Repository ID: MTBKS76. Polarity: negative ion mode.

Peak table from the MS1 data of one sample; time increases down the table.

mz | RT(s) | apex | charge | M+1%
1359.182 | 2297 | 3.3e3 | 3 | 221
1382.534 | 2297 | 2.2e3 | - | -
701.304 | 2299 | 9.7e3 | 1 | 38
719.259 | 2299 | 3.7e3 | - | -
649.368 | 2299 | 2.2e3 | - | -
1165.995 | 2299 | 1.8e3 | - | -
1265.989 | 2299 | 1.7e3 | - | -
1215.690 | 2299 | 1.3e3 | - | -
1099.686 | 2301 | 2.7e3 | - | -
1144.521 | 2304 | 6.6e3 | 1 | 46
264.968 | 2304 | 5.4e3 | - | -
1148.701 | 2304 | 2.4e3 | - | -
572.851 | 2304 | 1.6e3 | 2 | 61
861.225 | 2304 | 1.4e3 | - | -
278.918 | 2304 | 1.4e3 | - | -
834.366 | 2304 | 1.2e3 | - | -
939.243 | 2306 | 3.9e3 | 1 | 29
412.626 | 2306 | 2.3e3 | - | -
1148.697 | 2306 | 2.2e3 | - | -
1275.627 | 2308 | 1.5e3 | - | -
394.108 | 2311 | 1.0e4 | - | -
1229.622 | 2311 | 4.2e3 | 1 | 55
1125.537 | 2311 | 4.1e3 | 1 | 63
222.956 | 2311 | 3.5e3 | - | -
660.813 | 2311 | 1.4e3 | - | -
645.278 | 2313 | 8.2e3 | 1 | 27
1331.658 | 2313 | 7.0e3 | 1 | 68
711.328 | 2313 | 1.9e3 | - | -
987.320 | 2313 | 1.6e3 | - | -
1090.550 | 2313 | 1.5e3 | 1 | 63
705.279 | 2313 | 1.5e3 | - | -
719.314 | 2313 | 1.3e3 | - | -
1227.609 | 2319 | 5.9e3 | 1 | 52
445.245 | 2319 | 2.4e3 | - | -
831.442 | 2319 | 2.3e3 | - | -
380.129 | 2319 | 1.6e3 | - | -
693.302 | 2319 | 1.5e3 | - | -
316.948 | 2319 | 1.3e3 | - | -
1357.634 | 2319 | 1.3e3 | - | -
659.305 | 2322 | 8.0e3 | 2 | 72
1273.614 | 2322 | 4.7e3 | 1 | 68
724.319 | 2322 | 1.3e3 | - | -
276.921 | 2324 | 1.4e3 | - | -
1222.506 | 2327 | 6.2e3 | 1 | 59
1038.510 | 2327 | 5.3e3 | 1 | 46
524.271 | 2327 | 4.0e3 | 2 | 48
266.965 | 2327 | 3.9e3 | - | -
1002.534 | 2327 | 3.6e3 | 1 | 56
1184.515 | 2327 | 2.5e3 | - | -
1129.572 | 2330 | 2.9e3 | 1 | 68
587.283 | 2330 | 2.8e3 | - | -
931.348 | 2332 | 7.3e3 | 1 | 40
817.354 | 2332 | 3.0e3 | - | -
853.331 | 2332 | 2.5e3 | - | -
431.682 | 2332 | 2.0e3 | - | -
221.963 | 2332 | 1.5e3 | - | -
444.091 | 2332 | 1.5e3 | - | -
493.230 | 2335 | 2.1e3 | - | -
440.929 | 2339 | 3.1e3 | - | -
741.279 | 2339 | 2.8e3 | 1 | 39
595.242 | 2339 | 2.1e3 | - | -
931.459 | 2339 | 2.0e3 | 1 | 41
1329.640 | 2339 | 1.9e3 | 1 | 90
416.908 | 2339 | 1.9e3 | - | -
174.052 | 2339 | 1.2e3 | - | -
1092.567 | 2342 | 3.2e3 | 1 | 55
1331.656 | 2342 | 2.4e3 | 1 | 73
947.287 | 2344 | 2.4e3 | - | -
881.406 | 2350 | 2.4e3 | - | -
350.099 | 2350 | 1.3e3 | - | -
350.917 | 2356 | 2.6e3 | - | -
609.314 | 2356 | 1.9e3 | - | -
464.909 | 2356 | 1.9e3 | - | -
916.496 | 2359 | 2.7e3 | - | -
777.322 | 2359 | 1.3e3 | - | -
1257.584 | 2362 | 2.7e3 | 1 | 68
660.313 | 2362 | 1.6e3 | - | -
1319.657 | 2362 | 1.3e3 | - | -
1090.551 | 2365 | 3.8e3 | 1 | 57
442.926 | 2368 | 1.6e3 | - | -
729.263 | 2371 | 5.1e3 | 1 | 32
569.226 | 2374 | 8.3e3 | 1 | 27
875.393 | 2374 | 1.6e3 | - | -
735.348 | 2374 | 1.2e3 | - | -
493.230 | 2377 | 4.5e3 | 1 | 19
484.078 | 2377 | 2.2e3 | - | -
286.950 | 2380 | 1.2e4 | - | -
515.251 | 2380 | 3.0e3 | - | -
387.157 | 2380 | 2.1e3 | - | -
1048.538 | 2383 | 1.5e4 | 1 | 55
733.331 | 2383 | 5.3e3 | 1 | 38
787.415 | 2383 | 2.9e3 | 1 | 55
691.320 | 2383 | 2.6e3 | 1 | 32
1116.527 | 2383 | 2.3e3 | - | -
705.280 | 2383 | 1.3e3 | - | -
322.123 | 2389 | 1.8e3 | - | -
703.321 | 2389 | 1.8e3 | - | -
509.240 | 2391 | 3.2e3 | 1 | 34
555.246 | 2391 | 3.0e3 | 1 | 25
438.932 | 2391 | 2.5e3 | - | -
647.294 | 2391 | 1.6e3 | - | -
348.920 | 2394 | 4.0e3 | - | -
356.934 | 2394 | 2.5e3 | - | -
248.961 | 2394 | 2.0e3 | - | -
417.094 | 2394 | 1.9e3 | - | -
461.240 | 2394 | 1.3e3 | - | -
523.241 | 2397 | 6.6e3 | 1 | 22
477.235 | 2397 | 1.4e3 | - | -
591.229 | 2397 | 1.4e3 | - | -
471.225 | 2397 | 1.3e3 | - | -
1150.572 | 2400 | 2.7e3 | 1 | 54
649.253 | 2406 | 3.9e3 | 1 | 40
759.310 | 2406 | 3.0e3 | 1 | 40
529.267 | 2412 | 1.5e3 | - | -
921.511 | 2415 | 3.7e3 | 1 | 47
1035.504 | 2415 | 2.7e3 | - | -
294.983 | 2415 | 1.4e3 | - | -
537.293 | 2418 | 3.2e3 | 1 | 29
230.986 | 2418 | 1.8e3 | - | -
460.914 | 2421 | 2.9e3 | - | -
745.332 | 2421 | 1.2e3 | - | -
569.077 | 2424 | 1.3e3 | - | -
728.387 | 2427 | 2.3e3 | - | -
1160.552 | 2429 | 7.8e3 | 1 | 49
1266.529 | 2429 | 1.9e3 | - | -
1082.536 | 2429 | 1.8e3 | 1 | 64
546.284 | 2429 | 1.6e3 | - | -
1046.560 | 2429 | 1.5e3 | - | -
551.215 | 2432 | 3.1e3 | 1 | 31
993.532 | 2432 | 1.5e3 | - | -
809.254 | 2435 | 7.3e3 | 1 | 37
921.512 | 2437 | 1.3e4 | 1 | 45
1035.505 | 2437 | 7.6e3 | 1 | 52
453.250 | 2437 | 7.1e3 | 1 | 23
567.244 | 2437 | 4.2e3 | 1 | 32
506.257 | 2437 | 3.0e3 | 2 | 37
957.489 | 2437 | 2.6e3 | - | -
483.762 | 2437 | 2.1e3 | - | -
1143.482 | 2437 | 2.1e3 | 1 | 63
1142.487 | 2437 | 1.4e3 | - | -
590.055 | 2441 | 2.8e3 | - | -
673.221 | 2441 | 2.4e3 | - | -
304.113 | 2441 | 1.8e3 | - | -
775.306 | 2443 | 4.7e3 | 1 | 38
529.267 | 2443 | 1.4e3 | - | -
703.321 | 2446 | 2.4e3 | - | -
777.321 | 2446 | 2.0e3 | 1 | 46
294.983 | 2446 | 1.2e3 | - | -
578.278 | 2449 | 4.9e3 | 2 | 60
1111.560 | 2449 | 2.6e3 | 1 | 55
230.986 | 2449 | 1.9e3 | - | -
1062.553 | 2452 | 7.5e3 | 1 | 59
242.944 | 2452 | 2.3e3 | - | -
485.240 | 2452 | 1.9e3 | - | -
737.306 | 2458 | 3.7e3 | 1 | 34
319.122 | 2458 | 1.3e3 | - | -
833.291 | 2460 | 1.5e3 | 1 | 34
731.278 | 2463 | 2.3e3 | 1 | 33
1284.606 | 2463 | 1.7e3 | 1 | 56
1238.606 | 2463 | 1.3e3 | - | -
354.937 | 2469 | 3.9e3 | - | -
222.956 | 2469 | 2.9e3 | - | -
1387.611 | 2469 | 1.3e3 | 3 | 164
508.233 | 2472 | 3.0e3 | - | -
342.172 | 2478 | 3.2e3 | 1 | 29
432.167 | 2478 | 2.2e3 | - | -
689.304 | 2478 | 1.4e3 | - | -
287.953 | 2481 | 1.4e3 | - | -
418.905 | 2481 | 1.2e3 | - | -
981.532 | 2487 | 6.3e3 | 1 | 59
729.262 | 2492 | 2.9e3 | - | -
1007.513 | 2498 | 6.4e3 | 1 | 52
551.215 | 2498 | 1.8e3 | - | -
981.533 | 2507 | 3.5e3 | 1 | 48
485.240 | 2510 | 1.1e4 | 1 | 25
553.229 | 2510 | 1.6e3 | - | -
597.254 | 2516 | 8.6e3 | 1 | 30
264.634 | 2516 | 2.7e3 | - | -
771.220 | 2516 | 1.4e3 | - | -
176.424 | 2516 | 1.3e3 | - | -
659.226 | 2516 | 1.2e3 | - | -
819.333 | 2519 | 1.8e3 | - | -
309.135 | 2524 | 7.3e3 | 1 | 18
331.117 | 2524 | 5.1e3 | 1 | 18
483.099 | 2524 | 2.5e3 | 1 | 28
393.087 | 2524 | 1.4e3 | - | -
505.082 | 2524 | 1.3e3 | - | -
612.241 | 2524 | 1.2e3 | 1 | 39
263.129 | 2528 | 1.1e4 | 1 | 16
399.104 | 2528 | 1.6e3 | - | -
1007.511 | 2530 | 3.7e3 | 1 | 54
417.167 | 2533 | 1.9e3 | - | -
553.228 | 2536 | 4.8e3 | 1 | 22
242.621 | 2536 | 1.4e3 | - | -
445.245 | 2544 | 1.9e3 | - | -
290.944 | 2544 | 1.4e3 | - | -
349.106 | 2547 | 4.6e3 | - | -
462.911 | 2547 | 3.8e3 | - | -
312.124 | 2547 | 1.9e3 | - | -
675.324 | 2547 | 1.7e3 | - | -
